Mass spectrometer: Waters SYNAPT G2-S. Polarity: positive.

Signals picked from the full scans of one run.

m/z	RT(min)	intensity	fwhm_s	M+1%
139.997	0.14	7.2e2	7	-
271.013	0.14	6.1e2	11	-
239.968	0.14	4.8e2	17	-
156.972	0.14	4.3e2	9	-
147.995	0.16	7.4e2	14	-
314.964	0.17	4.9e2	11	-
173.094	0.19	4.8e2	8	-
141.053	0.19	4.1e2	12	-
240.982	0.21	5.9e2	9	-
214.931	0.21	5.3e2	13	-
275.986	0.21	5.1e2	11	-
127.007	0.21	4.6e2	6	-
102.022	0.23	1.4e3	12	-
302.107	0.23	5.9e2	13	-
201.943	0.23	4.3e2	11	-
210.950	0.24	7.5e2	5	-
132.030	0.24	5.0e2	11	-
191.950	0.26	6.6e2	9	-
214.973	0.26	5.9e2	10	-
311.964	0.28	6.8e2	7	-
199.996	0.28	4.9e2	12	-
348.958	0.28	4.1e2	5	-
161.055	0.29	9.0e2	12	-
181.014	0.29	7.6e2	15	-
230.001	0.29	5.9e2	14	-
314.969	0.29	5.3e2	9	-
255.034	0.29	4.5e2	8	-
192.949	0.29	4.4e2	9	-
199.008	0.31	8.6e2	5	-
219.077	0.31	4.8e2	6	-
253.029	0.33	5.3e2	15	-
117.051	0.33	4.8e2	12	-
234.935	0.37	4.4e2	12	-
260.957	0.39	1.6e3	24	-
312.928	0.39	7.4e2	6	-
194.935	0.39	4.8e2	19	-
332.954	0.39	4.6e2	10	-
235.011	0.41	8.0e2	4	-
177.128	0.41	7.4e2	32	-
133.927	0.41	6.5e2	40	-
